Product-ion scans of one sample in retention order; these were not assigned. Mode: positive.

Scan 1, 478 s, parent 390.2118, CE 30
149.023 100
352.446 18
119.892 18
100.093 16

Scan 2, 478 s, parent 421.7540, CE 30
341.178 100
100.775 57
112.504 55
75.648 50
73.418 49
51.883 48

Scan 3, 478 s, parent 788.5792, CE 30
605.454 100
146.982 58
729.447 30
86.096 24
184.073 22
606.458 15
583.472 14
299.258 7
123.117 6
605.575 5
730.449 5
584.476 4
216.124 3
487.230 3
202.108 3
439.380 2
222.076 2

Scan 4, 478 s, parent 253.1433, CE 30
66.949 100
67.206 94
78.896 91

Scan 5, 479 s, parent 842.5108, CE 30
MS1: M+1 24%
184.073 100
162.956 68
783.438 64
173.931 20
515.714 19
819.501 19

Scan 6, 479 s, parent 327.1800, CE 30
96.313 100
84.966 93

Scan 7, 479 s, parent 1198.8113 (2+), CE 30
184.073 100
643.472 22
644.479 12
767.466 12
827.545 12
524.315 11
826.531 11
768.457 9
846.573 8
281.445 8
448.451 8
1366.672 7
906.135 7
190.047 7
1350.802 7
178.712 6

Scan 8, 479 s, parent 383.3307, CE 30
383.331 100
56.903 26

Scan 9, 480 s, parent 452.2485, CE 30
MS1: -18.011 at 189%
101.190 100
252.000 98
278.111 95
171.241 94
126.730 93
86.934 92
57.798 92
84.482 88
146.287 88

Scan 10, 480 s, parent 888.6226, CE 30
184.073 100
354.801 13
173.054 13
115.040 13
200.961 12

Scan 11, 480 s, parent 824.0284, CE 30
184.073 100
524.315 18
502.333 17
406.283 4

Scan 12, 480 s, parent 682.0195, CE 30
154.478 100
80.699 93
122.826 85

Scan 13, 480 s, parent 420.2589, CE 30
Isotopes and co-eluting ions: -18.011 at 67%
150.376 100
68.410 88
121.279 84
85.860 82
241.124 80

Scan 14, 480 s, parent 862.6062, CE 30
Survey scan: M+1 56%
184.073 100
804.553 5
125.000 1
185.076 1

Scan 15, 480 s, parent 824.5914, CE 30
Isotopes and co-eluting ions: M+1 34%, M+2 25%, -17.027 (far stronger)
184.073 100
524.313 10
502.331 10
766.549 6
609.862 5
359.850 4
196.084 4

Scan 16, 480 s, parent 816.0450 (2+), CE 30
184.073 100
643.471 6
826.527 4
524.314 2
767.460 2
644.471 2
185.076 2
827.534 2
646.491 1
502.329 1
804.552 1

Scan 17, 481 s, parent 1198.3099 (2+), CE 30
184.073 100
643.471 23
826.537 18
524.316 15
876.052 8
426.218 8
605.456 8
1357.074 8

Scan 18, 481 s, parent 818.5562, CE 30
184.073 100
185.077 22
86.097 9
186.078 7
495.876 5

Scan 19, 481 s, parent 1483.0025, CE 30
184.073 100
184.052 6
185.077 5
1415.097 3

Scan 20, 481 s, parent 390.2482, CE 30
149.023 100
114.999 21
180.922 20
71.085 19
264.962 18
111.937 17
198.165 16
269.103 16

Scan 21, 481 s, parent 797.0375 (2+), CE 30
184.073 100
643.473 14
605.449 12
524.315 8
766.527 6
788.524 6
525.316 6
767.465 6
313.272 5
245.111 5
636.656 5

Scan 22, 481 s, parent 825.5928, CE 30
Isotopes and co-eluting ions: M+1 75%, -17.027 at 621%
643.469 100
146.982 50
767.460 25
184.073 20
621.489 9
337.275 4
487.225 3
185.077 3
465.240 2
643.363 2
93.070 2
502.333 2
524.310 1
117.069 1
107.085 1
263.754 1
615.847 1
526.158 1

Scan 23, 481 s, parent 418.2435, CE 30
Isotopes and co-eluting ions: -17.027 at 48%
157.085 100
59.442 89
131.476 84
215.715 83
128.497 82
54.505 80
68.408 77
79.328 73
62.020 69

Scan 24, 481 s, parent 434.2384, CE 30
410.940 100
79.157 88
118.103 84

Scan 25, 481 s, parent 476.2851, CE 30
181.839 100
52.473 90

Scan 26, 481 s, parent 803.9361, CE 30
184.073 100
86.096 3
125.000 2

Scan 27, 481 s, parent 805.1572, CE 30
184.073 100
185.077 4
86.096 3
125.000 2

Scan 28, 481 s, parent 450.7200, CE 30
68.400 100
407.673 97
60.750 97
54.462 95
55.107 94
58.928 88

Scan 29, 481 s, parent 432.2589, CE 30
95.112 100
133.061 98
299.133 97
163.014 95
376.932 94
76.927 90
376.992 85
383.908 85

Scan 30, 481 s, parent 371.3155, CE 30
74.265 100
181.428 92
55.616 90
211.430 84
165.014 78

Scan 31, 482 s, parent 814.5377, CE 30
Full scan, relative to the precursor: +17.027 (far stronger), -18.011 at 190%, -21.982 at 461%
184.073 100
86.096 16
524.315 9
643.469 8
525.314 8
154.014 7
199.854 6
502.331 6

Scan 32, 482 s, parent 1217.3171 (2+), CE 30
184.073 100
643.470 20
826.537 19
644.474 19
524.315 16
768.461 11
827.544 11
804.556 11
502.328 9
767.465 9
525.315 8
185.076 7
274.969 5
293.617 5
534.189 5
261.740 5
336.831 5
299.432 5

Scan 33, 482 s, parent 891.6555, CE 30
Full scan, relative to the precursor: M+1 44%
184.074 100
106.181 35
271.063 30
124.577 28
344.204 27
226.413 27

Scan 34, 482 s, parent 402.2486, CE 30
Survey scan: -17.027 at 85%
131.898 100
78.091 94
260.816 90
269.289 79

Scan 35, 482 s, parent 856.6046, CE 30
184.073 100
153.597 7
363.769 7
117.578 7
115.977 6

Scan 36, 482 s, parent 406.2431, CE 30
177.710 100
75.217 91
90.428 89
96.042 88
128.065 87

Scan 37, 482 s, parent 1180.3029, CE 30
184.073 100
605.453 16
524.314 16
185.077 15
146.982 14
643.471 13

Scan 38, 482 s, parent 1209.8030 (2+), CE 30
643.473 100
826.537 57
605.457 45
729.448 40
644.472 39
767.473 37
184.075 36
827.547 33
2226.161 32
349.747 30
444.986 29
1128.092 28
1051.791 28
482.621 27
457.841 24

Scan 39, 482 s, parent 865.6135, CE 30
184.074 100
238.231 37
138.027 32
166.705 32
185.651 30
163.226 29

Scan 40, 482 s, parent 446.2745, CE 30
106.613 100
70.400 97
56.701 94
135.942 94
54.862 93
70.114 89
379.308 84
65.122 84
297.471 83

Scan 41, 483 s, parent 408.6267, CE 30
355.865 100
61.355 98
173.624 95
50.863 90
90.141 87
156.686 82
56.224 78

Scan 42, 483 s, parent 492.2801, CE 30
113.331 100
64.434 100
61.204 86

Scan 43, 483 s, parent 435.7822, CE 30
57.241 100
71.620 97
107.472 93
63.013 90
99.045 82
55.877 81

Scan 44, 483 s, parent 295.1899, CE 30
154.873 100
61.734 96
76.529 94

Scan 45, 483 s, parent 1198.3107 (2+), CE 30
184.073 100
524.314 18
644.477 16
643.469 13
827.533 12
788.524 10
623.892 9
645.479 8
413.274 8
252.468 8
225.037 7
307.951 7
303.277 7

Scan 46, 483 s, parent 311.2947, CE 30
111.065 100
144.758 99
54.039 98
250.719 94
65.284 89
53.483 89

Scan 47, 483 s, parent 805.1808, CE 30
184.073 100
185.076 4
86.096 3
125.000 2

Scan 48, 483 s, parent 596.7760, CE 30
186.644 100
347.120 99
123.117 94
152.422 86
63.191 86
308.498 83

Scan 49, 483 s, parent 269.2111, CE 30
233.693 100
169.795 83
78.103 82
83.790 80

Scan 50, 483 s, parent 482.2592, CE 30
133.086 100
74.769 95
474.216 87
133.702 77
67.139 73

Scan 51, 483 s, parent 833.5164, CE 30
184.073 100
185.076 26
186.078 14
125.000 3
524.316 3
502.326 2

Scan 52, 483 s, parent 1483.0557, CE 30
184.073 100
185.077 6
184.052 4
767.540 4
716.523 3
717.524 2
200.020 2
694.509 2
402.216 2
157.012 2

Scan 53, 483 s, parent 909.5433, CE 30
644.479 100
184.074 53
215.126 47
267.937 43
595.893 43
182.963 42

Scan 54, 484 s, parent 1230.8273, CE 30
184.074 100
740.353 22
643.481 21

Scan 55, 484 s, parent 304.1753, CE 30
85.038 100
58.788 94
79.809 93
61.567 92
219.789 92
112.388 86
111.661 85
73.105 80

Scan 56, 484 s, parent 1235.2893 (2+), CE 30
184.074 100
524.314 73
1172.087 32
1733.802 30
190.871 29
193.530 29
184.093 27

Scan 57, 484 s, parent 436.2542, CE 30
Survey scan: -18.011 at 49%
114.626 100
112.193 85
59.331 80
139.563 78
53.471 77
137.510 76

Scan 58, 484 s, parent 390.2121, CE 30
149.023 100
64.999 19
113.060 18
298.856 17

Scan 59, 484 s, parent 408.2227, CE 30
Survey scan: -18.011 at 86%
102.002 100
129.357 97
72.302 85
150.847 83
92.441 82
61.314 79
370.700 75
66.593 71

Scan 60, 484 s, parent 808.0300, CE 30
184.073 100
185.077 33
186.078 24
86.096 5
187.081 3
125.000 3
87.099 1

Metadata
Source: Caenorhabditis elegans
Instrument: Thermo Orbitrap ID-X Tribrid
Study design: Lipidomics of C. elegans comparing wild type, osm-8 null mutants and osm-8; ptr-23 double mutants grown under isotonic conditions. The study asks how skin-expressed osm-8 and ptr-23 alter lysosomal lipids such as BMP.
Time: day 1 adult
Medium: NGM plates with OP50, 51 mM NaCl
Method: positive mode lipidomics, C18
Material: whole worms (day 1 adults)
Genotype: wild type
Study: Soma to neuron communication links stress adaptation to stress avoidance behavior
